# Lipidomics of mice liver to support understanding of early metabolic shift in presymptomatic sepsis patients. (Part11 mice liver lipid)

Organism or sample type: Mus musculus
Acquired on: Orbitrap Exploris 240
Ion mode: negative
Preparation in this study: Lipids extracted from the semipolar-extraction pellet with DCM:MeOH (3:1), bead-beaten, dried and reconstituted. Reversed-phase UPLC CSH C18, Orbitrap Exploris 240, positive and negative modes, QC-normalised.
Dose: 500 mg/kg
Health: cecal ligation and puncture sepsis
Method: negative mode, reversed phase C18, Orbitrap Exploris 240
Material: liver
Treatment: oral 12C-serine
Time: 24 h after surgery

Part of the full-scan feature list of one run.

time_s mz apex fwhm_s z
836 1043.620 8.4e4 5 1
836 1336.196 7.6e4 3 1
836 356.923 5.1e4 43 -
837 1111.607 7.7e4 5 1
837 1115.213 6.7e4 4 1
837 971.621 6.4e4 5 -
837 862.664 5.7e4 5 1
837 930.647 5.6e4 4 1
838 1183.267 7.0e4 3 1
842 656.576 2.4e5 3 -
842 657.579 1.7e5 4 1
842 734.592 1.4e5 4 1
842 683.595 1.4e5 4 1
842 630.560 1.3e5 3 1
842 679.581 1.3e5 4 -
842 653.566 7.5e4 3 -
842 640.588 2.2e5 4 1
842 654.579 7.7e4 5 1
842 708.575 7.1e4 3 1
842 627.560 6.6e4 5 1
842 650.566 6.5e4 5 1
843 637.589 1.0e5 6 1
845 720.371 1.4e5 4 1
846 710.632 5.9e4 6 1
846 746.591 2.6e5 4 1
846 692.620 1.2e5 4 1
846 792.581 1.0e5 4 1
846 682.590 7.3e4 5 -
846 705.600 5.5e4 3 -
847 665.566 1.3e5 4 1
847 709.610 5.7e4 4 -
848 642.560 2.1e5 4 1
848 720.575 1.3e5 4 1
848 832.644 1.3e5 4 1
849 910.659 9.0e4 4 -
852 696.597 5.1e4 3 -
852 223.028 1.7e5 5 -
852 239.060 1.1e5 5 -
852 1311.300 9.4e4 3 -
852 1412.214 9.3e4 3 1
852 1402.184 9.1e4 3 1
852 1401.186 6.2e4 3 -
852 1335.305 5.2e4 4 1
853 849.661 2.2e5 5 1
853 1389.315 1.5e5 4 1
853 1312.299 1.4e5 3 1
853 746.591 1.3e5 4 -
853 1131.641 1.2e5 5 1
853 1338.315 1.0e5 3 1
853 313.078 8.4e4 5 -
853 1011.639 8.1e4 5 1
853 943.651 6.8e4 5 -
853 911.654 6.6e4 4 1
853 1080.639 6.3e4 5 -
853 677.545 5.6e4 9 -
853 1121.611 5.0e4 5 -
854 1063.652 2.1e5 5 1
854 917.648 1.9e5 5 1
854 989.647 1.6e5 5 1
854 1057.634 1.6e5 5 1
854 985.636 1.3e5 5 1
854 1125.621 1.3e5 5 1
854 876.680 1.2e5 5 1
854 944.663 9.6e4 5 1
854 1053.623 7.3e4 5 1
854 1041.656 5.3e4 5 1
854 973.670 5.3e4 5 1
854 626.548 5.1e4 14 -
854 1193.609 7.7e4 5 -
854 1199.629 5.5e4 5 -
854 1261.596 5.0e4 5 -
855 766.401 1.5e5 4 1
855 684.547 1.4e5 4 -
855 807.486 1.1e5 3 1
855 752.534 1.0e5 3 -
855 675.514 1.0e5 4 1
855 729.510 7.6e4 3 -
855 326.188 6.2e4 21 -
855 1308.035 5.0e4 3 -
856 756.372 1.3e5 5 1
856 801.512 8.5e4 4 1
856 702.534 8.4e4 5 -
858 1257.288 5.2e4 3 1
860 205.840 8.0e4 7 -
861 395.908 1.1e5 91 -
861 424.911 9.5e4 91 -
861 204.957 5.2e4 28 -
862 201.071 1.0e5 5 -
862 504.135 9.5e4 5 -
862 786.630 8.9e4 4 -
862 566.835 7.8e4 25 -
862 327.921 7.7e4 93 -
862 706.822 6.6e4 3 -
862 215.868 6.5e4 3 -
862 781.508 2.2e5 4 1
862 718.616 2.1e5 4 1
862 1330.208 1.9e5 3 1
862 728.539 1.0e5 5 1
862 726.540 9.7e4 4 -
862 492.898 8.2e4 12 -
